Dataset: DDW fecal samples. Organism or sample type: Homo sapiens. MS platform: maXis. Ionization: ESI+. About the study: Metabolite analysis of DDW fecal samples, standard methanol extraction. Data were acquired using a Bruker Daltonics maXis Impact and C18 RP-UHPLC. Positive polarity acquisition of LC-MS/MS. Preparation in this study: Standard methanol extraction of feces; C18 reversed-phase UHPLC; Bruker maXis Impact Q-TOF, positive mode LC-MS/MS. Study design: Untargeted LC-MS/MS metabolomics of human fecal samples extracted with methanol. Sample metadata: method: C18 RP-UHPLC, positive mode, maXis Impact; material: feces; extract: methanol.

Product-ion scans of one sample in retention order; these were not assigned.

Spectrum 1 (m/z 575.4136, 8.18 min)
m/e RelativeIntensity
285.172 0.05
303.185 0.19
304.185 0.02
379.338 0.02
397.347 1.00
398.350 0.19
415.352 0.03
575.414 0.64

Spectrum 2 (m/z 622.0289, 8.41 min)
m/e RelativeIntensity
287.947 0.01
289.942 0.01
331.953 0.01
333.951 0.01
351.958 0.01
353.957 0.01
393.969 0.02
411.981 0.01
413.979 0.02
415.972 0.02
455.988 0.02
457.982 0.01
475.992 0.03
477.989 0.04
478.984 0.01
540.005 0.12
541.009 0.02
558.017 0.04
559.020 0.01
622.029 1.00

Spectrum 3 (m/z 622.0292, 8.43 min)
m/e RelativeIntensity
125.990 0.01
287.947 0.01
289.942 0.01
290.926 0.01
331.952 0.01
351.961 0.01
353.958 0.01
373.965 0.01
393.971 0.02
395.964 0.01
413.976 0.02
415.972 0.01
455.987 0.02
457.982 0.01
475.994 0.03
477.989 0.05
540.005 0.11
541.010 0.01
558.016 0.04
559.020 0.01
622.029 1.00

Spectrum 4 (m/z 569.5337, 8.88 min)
m/e RelativeIntensity
85.100 0.02
117.037 0.02
117.071 0.04
239.238 0.02
295.278 0.02
313.294 0.03
317.250 0.06
331.300 0.04
332.306 0.02
551.524 0.03
569.532 1.00

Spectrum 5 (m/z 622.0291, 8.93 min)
m/e RelativeIntensity
269.937 0.01
287.948 0.01
289.943 0.01
329.956 0.01
331.954 0.02
351.959 0.01
353.957 0.01
373.963 0.01
393.969 0.02
395.969 0.01
411.981 0.01
413.976 0.02
415.971 0.02
455.988 0.02
457.981 0.01
475.993 0.03
477.990 0.05
540.005 0.12
541.009 0.01
558.017 0.04
559.017 0.01
622.029 1.00

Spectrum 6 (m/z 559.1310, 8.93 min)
m/e RelativeIntensity
223.063 0.03
225.058 0.03
301.062 0.04
559.130 1.00

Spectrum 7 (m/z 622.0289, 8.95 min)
m/e RelativeIntensity
269.935 0.01
289.943 0.01
291.940 0.01
329.957 0.01
331.954 0.01
333.949 0.01
351.959 0.01
353.957 0.01
373.961 0.01
393.970 0.03
413.975 0.02
415.972 0.02
455.987 0.03
457.984 0.01
475.993 0.03
477.988 0.04
540.005 0.12
541.006 0.01
558.018 0.04
559.019 0.01
622.029 1.00

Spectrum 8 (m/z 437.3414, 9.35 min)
m/e RelativeIntensity
213.124 0.03
437.340 1.00

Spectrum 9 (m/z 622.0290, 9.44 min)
m/e RelativeIntensity
289.943 0.01
291.939 0.01
331.954 0.01
351.959 0.01
353.955 0.01
393.969 0.02
395.967 0.01
413.977 0.02
415.972 0.02
455.987 0.02
457.983 0.01
475.993 0.03
477.991 0.04
478.988 0.01
540.006 0.13
541.010 0.02
558.015 0.04
559.021 0.01
622.029 1.00

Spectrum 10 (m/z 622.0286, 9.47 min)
m/e RelativeIntensity
289.942 0.01
291.939 0.01
331.951 0.01
333.947 0.01
351.958 0.01
353.957 0.01
393.971 0.03
413.976 0.02
415.971 0.02
455.987 0.02
457.983 0.01
475.993 0.03
477.988 0.05
478.989 0.01
540.006 0.12
541.011 0.01
558.017 0.04
559.016 0.01
622.029 1.00

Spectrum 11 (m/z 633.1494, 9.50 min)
m/e RelativeIntensity
223.068 0.02
225.061 0.02
248.134 0.02
266.140 0.02
283.262 0.05
293.170 0.03
299.066 0.02
301.059 0.03
309.279 0.03
319.225 0.02
355.074 0.03
357.065 0.03
379.215 0.02
630.440 0.02
631.433 0.02
633.149 1.00

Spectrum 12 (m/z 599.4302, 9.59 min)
m/e RelativeIntensity
597.462 0.11
597.568 0.06
599.431 1.00

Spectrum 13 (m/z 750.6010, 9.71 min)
m/e RelativeIntensity
301.141 0.10
365.137 0.19
413.267 1.00
414.266 0.34
415.274 0.04
747.491 0.05

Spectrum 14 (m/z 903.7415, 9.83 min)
m/e RelativeIntensity
601.529 0.06
602.530 0.05
605.549 0.05
621.491 0.07
623.499 0.10
624.491 0.05
903.742 1.00

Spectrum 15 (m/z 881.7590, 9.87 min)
m/e RelativeIntensity
451.354 1.00
452.358 0.31
453.363 0.03
469.366 0.33
470.368 0.09
881.760 0.06

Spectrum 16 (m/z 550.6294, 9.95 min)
m/e RelativeIntensity
282.280 0.19
283.282 0.05
295.276 0.09
296.258 0.22
313.283 0.05
550.629 1.00

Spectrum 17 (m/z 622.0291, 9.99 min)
m/e RelativeIntensity
289.943 0.01
331.953 0.01
351.960 0.01
353.957 0.01
393.971 0.02
413.977 0.02
415.969 0.02
455.988 0.02
457.983 0.01
475.993 0.03
477.988 0.04
478.991 0.01
540.006 0.11
541.007 0.01
558.016 0.04
622.029 1.00

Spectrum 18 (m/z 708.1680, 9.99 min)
m/e RelativeIntensity
299.057 0.02
357.055 0.03
708.168 1.00

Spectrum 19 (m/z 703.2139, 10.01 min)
m/e RelativeIntensity
223.064 0.38
225.043 0.38
281.054 0.24
285.008 0.42
299.062 0.41
301.067 0.14
355.071 1.00
356.073 0.35
357.066 0.27
359.030 0.58
360.030 0.22
361.027 0.17
371.105 0.18
429.090 0.40
430.086 0.13
605.550 0.37
606.563 0.15
701.464 0.12

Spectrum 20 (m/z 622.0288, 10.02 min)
m/e RelativeIntensity
269.937 0.01
289.943 0.01
331.953 0.01
351.961 0.01
353.956 0.01
393.970 0.03
395.965 0.01
413.976 0.02
415.974 0.01
455.988 0.02
457.985 0.01
475.993 0.03
477.989 0.05
540.006 0.12
541.010 0.02
558.016 0.04
622.029 1.00

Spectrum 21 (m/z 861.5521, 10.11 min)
m/e RelativeIntensity
149.058 0.07
163.113 0.16
219.171 0.13
415.175 1.00
416.180 0.31
417.184 0.11
441.300 0.14
471.238 0.83
472.240 0.27
473.242 0.06
527.300 0.87
528.305 0.36
529.300 0.04
563.237 0.15
564.221 0.06
581.237 0.15
582.237 0.13
583.358 0.07
584.361 0.04
619.296 0.12
620.288 0.07
637.301 0.08
638.311 0.04
675.351 0.13
676.354 0.08
731.410 0.14
732.422 0.12
861.543 0.05

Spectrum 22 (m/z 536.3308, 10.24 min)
m/e RelativeIntensity
253.042 0.50
254.050 0.05
271.052 0.11
282.281 0.31
283.281 0.10
299.310 0.06
309.104 0.98
310.108 0.13
327.119 0.06
365.168 1.00
366.165 0.17
421.230 0.15
499.278 0.12

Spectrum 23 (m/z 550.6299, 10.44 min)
m/e RelativeIntensity
109.101 0.05
494.008 0.11
550.628 1.00

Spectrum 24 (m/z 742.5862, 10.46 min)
m/e RelativeIntensity
149.044 0.33
167.054 0.33
168.054 0.07
225.042 0.28
239.094 0.30
262.253 0.59
263.258 0.14
280.265 0.10
281.051 0.21
285.011 0.11
299.063 1.00
300.062 0.28
301.064 0.17
341.017 0.08
344.980 0.19
355.071 0.16
357.071 0.07
359.030 0.58
360.022 0.14
361.026 0.11
415.039 0.29
416.036 0.12
417.037 0.07
429.085 0.10
503.104 0.09
544.506 0.15
546.521 0.07
562.521 0.18

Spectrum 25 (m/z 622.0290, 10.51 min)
m/e RelativeIntensity
289.943 0.01
331.953 0.01
351.959 0.01
353.958 0.01
393.970 0.03
413.977 0.02
415.972 0.01
455.988 0.02
457.985 0.01
475.994 0.02
477.989 0.05
478.986 0.01
540.006 0.12
541.008 0.01
558.016 0.04
622.029 1.00

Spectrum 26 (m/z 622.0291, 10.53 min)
m/e RelativeIntensity
289.943 0.01
331.954 0.01
351.959 0.01
353.957 0.01
393.971 0.02
395.966 0.01
413.976 0.02
415.972 0.02
455.988 0.02
457.987 0.01
475.993 0.03
477.989 0.05
478.990 0.01
540.006 0.12
541.007 0.02
558.017 0.04
622.029 1.00

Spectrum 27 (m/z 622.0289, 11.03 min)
m/e RelativeIntensity
287.948 0.01
289.942 0.01
290.928 0.01
291.938 0.01
331.953 0.01
351.961 0.01
353.957 0.01
393.971 0.03
395.968 0.01
413.976 0.02
415.972 0.02
455.987 0.03
457.982 0.01
475.993 0.03
477.990 0.05
478.988 0.01
540.005 0.13
541.008 0.02
558.016 0.05
559.019 0.01
622.029 1.00

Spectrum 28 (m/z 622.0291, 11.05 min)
m/e RelativeIntensity
289.943 0.01
291.937 0.01
331.954 0.01
351.959 0.01
353.957 0.01
373.962 0.01
393.969 0.03
395.966 0.01
413.977 0.02
415.972 0.02
455.988 0.03
457.985 0.01
475.994 0.03
477.989 0.05
478.989 0.01
540.006 0.12
541.008 0.01
558.016 0.04
559.018 0.01
622.029 1.00

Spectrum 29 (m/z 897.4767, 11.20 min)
m/e RelativeIntensity
149.062 0.08
163.113 0.20
205.123 0.05
219.173 0.06
415.176 0.28
471.232 0.05
513.248 0.06
563.226 1.00
564.228 0.38
565.232 0.06
619.290 0.78
620.298 0.29
621.292 0.05
675.352 0.36
676.356 0.32
677.359 0.06
711.286 0.07
731.413 0.11
732.427 0.07
767.346 0.06

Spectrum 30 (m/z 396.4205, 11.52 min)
m/e RelativeIntensity
102.093 0.04
109.100 0.06
119.086 0.05
123.118 0.04
133.103 0.05
147.115 0.10
159.119 0.05
161.133 0.04
187.123 0.12
203.180 0.06
396.421 1.00

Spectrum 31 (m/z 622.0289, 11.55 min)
m/e RelativeIntensity
287.948 0.01
289.942 0.01
291.939 0.01
331.951 0.01
351.960 0.01
353.957 0.01
393.970 0.02
413.977 0.02
415.972 0.02
455.988 0.02
457.983 0.01
475.993 0.03
477.989 0.05
540.006 0.11
541.009 0.01
558.017 0.04
559.019 0.01
622.029 1.00

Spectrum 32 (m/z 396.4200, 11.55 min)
m/e RelativeIntensity
95.087 0.06
109.101 0.10
135.119 0.05
187.122 0.16
396.421 1.00

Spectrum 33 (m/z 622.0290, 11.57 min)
m/e RelativeIntensity
289.944 0.01
291.937 0.01
331.954 0.01
351.960 0.01
353.954 0.01
373.964 0.01
393.970 0.03
413.976 0.02
415.972 0.02
455.987 0.02
457.985 0.01
475.993 0.03
477.989 0.04
478.987 0.01
540.005 0.12
541.008 0.01
558.015 0.04
559.018 0.01
622.029 1.00

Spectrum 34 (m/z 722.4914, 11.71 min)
m/e RelativeIntensity
439.203 0.17
440.209 0.05
495.266 0.87
496.271 0.28
497.274 0.06
551.329 1.00
552.332 0.43
553.332 0.07
607.391 0.96
608.396 0.46
609.397 0.05
663.453 0.56
664.457 0.30
665.460 0.06
685.432 0.03

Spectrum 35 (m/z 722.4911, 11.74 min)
m/e RelativeIntensity
439.204 0.17
440.206 0.05
495.267 0.83
496.269 0.25
497.271 0.04
551.329 1.00
552.333 0.38
553.337 0.06
607.391 0.90
608.396 0.42
609.399 0.08
663.454 0.71
664.457 0.33
665.462 0.07
685.439 0.03

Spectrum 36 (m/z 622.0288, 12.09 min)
m/e RelativeIntensity
289.943 0.01
291.939 0.01
331.955 0.01
351.960 0.01
353.955 0.01
393.971 0.03
413.976 0.02
415.973 0.02
455.987 0.02
457.985 0.01
475.993 0.03
477.990 0.04
478.991 0.01
540.006 0.11
541.010 0.02
558.017 0.04
559.016 0.01
622.029 1.00

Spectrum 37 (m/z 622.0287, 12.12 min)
m/e RelativeIntensity
289.943 0.01
331.954 0.01
351.961 0.01
353.955 0.01
393.969 0.02
395.966 0.01
413.977 0.02
415.972 0.02
455.986 0.02
457.981 0.01
475.994 0.03
477.989 0.05
478.988 0.01
540.005 0.12
541.010 0.02
558.017 0.04
559.021 0.01
622.029 1.00

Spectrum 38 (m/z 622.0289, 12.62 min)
m/e RelativeIntensity
269.936 0.01
289.942 0.01
331.952 0.01
351.959 0.01
393.970 0.02
413.976 0.02
415.972 0.02
455.987 0.02
475.993 0.03
477.989 0.05
540.006 0.11
541.009 0.01
558.016 0.04
559.020 0.01
622.029 1.00

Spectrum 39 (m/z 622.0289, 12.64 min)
m/e RelativeIntensity
287.949 0.01
289.943 0.01
291.938 0.01
329.959 0.01
331.953 0.01
351.959 0.01
353.958 0.01
373.965 0.01
393.971 0.03
413.976 0.02
415.973 0.02
455.987 0.02
457.981 0.01
475.993 0.03
477.990 0.05
478.990 0.01
540.006 0.13
541.008 0.02
558.015 0.04
622.029 1.00

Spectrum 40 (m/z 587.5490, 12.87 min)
m/e RelativeIntensity
558.020 0.03
587.549 1.00

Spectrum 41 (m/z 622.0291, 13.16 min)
m/e RelativeIntensity
90.976 0.01
158.961 0.01
245.932 0.01
248.980 0.01
280.898 0.01
287.946 0.01
289.944 0.01
291.933 0.01
329.964 0.01
331.951 0.01
351.960 0.01
373.960 0.01
391.971 0.01
393.968 0.03
413.975 0.04
415.971 0.03
455.996 0.02
475.991 0.03
477.990 0.05
478.991 0.01
540.004 0.10
541.009 0.02
558.016 0.03
559.016 0.01
602.013 0.01
622.029 1.00

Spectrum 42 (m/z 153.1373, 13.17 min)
m/e RelativeIntensity
83.060 0.04
96.079 0.08
109.076 0.09
110.077 0.04
111.091 0.05
123.089 0.05
124.087 0.05
125.107 0.08
136.094 0.05
137.093 0.03
153.138 1.00

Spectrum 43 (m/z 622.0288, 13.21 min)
m/e RelativeIntensity
289.943 0.01
291.938 0.01
331.954 0.01
351.959 0.01
353.956 0.01
373.961 0.01
393.971 0.02
413.977 0.01
415.971 0.01
455.989 0.02
475.993 0.02
477.990 0.03
540.006 0.11
541.008 0.02
558.017 0.04
559.021 0.01
622.029 1.00

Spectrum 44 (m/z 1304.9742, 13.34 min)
m/e RelativeIntensity
622.028 0.03
681.957 0.03
701.960 1.00
702.963 0.16
703.961 0.45
704.962 0.03
705.975 0.02
711.961 0.04
712.968 0.02
1304.963 0.15

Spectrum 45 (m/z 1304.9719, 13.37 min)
m/e RelativeIntensity
282.881 0.03
602.013 0.02
622.024 0.04
681.955 0.02
701.963 1.00
702.964 0.11
703.960 0.50
704.959 0.06
711.960 0.08
713.952 0.04
1304.978 0.13

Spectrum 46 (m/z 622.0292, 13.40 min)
m/e RelativeIntensity
289.944 0.01
331.953 0.01
351.958 0.01
353.956 0.01
393.969 0.03
413.977 0.02
415.971 0.02
455.988 0.02
457.984 0.01
475.994 0.03
477.990 0.05
540.005 0.12
541.009 0.01
558.017 0.04
559.019 0.01
622.029 1.00

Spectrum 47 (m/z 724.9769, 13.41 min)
m/e RelativeIntensity
562.003 0.05
582.019 0.05
622.030 0.06
681.950 0.10
683.943 0.06
701.960 1.00
702.967 0.12
703.961 0.36
704.962 0.07
711.954 0.08
712.962 0.04
713.961 0.04

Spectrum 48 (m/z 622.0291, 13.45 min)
m/e RelativeIntensity
289.943 0.01
290.925 0.01
331.954 0.01
351.960 0.01
353.954 0.01
373.964 0.01
393.971 0.02
395.966 0.01
413.975 0.02
415.971 0.02
455.988 0.02
457.983 0.01
475.995 0.03
477.989 0.05
478.992 0.01
540.005 0.12
541.010 0.01
558.016 0.04
622.029 1.00

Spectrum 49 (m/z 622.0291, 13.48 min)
m/e RelativeIntensity
287.947 0.01
289.942 0.01
331.952 0.01
351.960 0.01
353.954 0.01
393.970 0.02
413.977 0.02
415.973 0.01
455.987 0.02
457.982 0.01
475.994 0.03
477.989 0.04
540.006 0.11
541.008 0.01
558.017 0.04
622.029 1.00

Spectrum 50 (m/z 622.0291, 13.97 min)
m/e RelativeIntensity
287.948 0.01
289.942 0.01
291.940 0.01
331.954 0.01
351.960 0.01
393.971 0.03
413.977 0.01
415.973 0.02
455.987 0.02
457.983 0.01
475.993 0.03
477.990 0.05
478.990 0.01
540.006 0.12
541.008 0.01
558.017 0.04
559.022 0.01
622.029 1.00

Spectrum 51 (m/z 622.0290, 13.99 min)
m/e RelativeIntensity
289.942 0.01
331.955 0.01
351.961 0.01
353.956 0.01
393.970 0.02
413.977 0.02
415.972 0.01
455.987 0.02
457.986 0.01
475.994 0.03
477.989 0.05
478.989 0.01
540.005 0.12
541.009 0.02
558.017 0.05
622.029 1.00
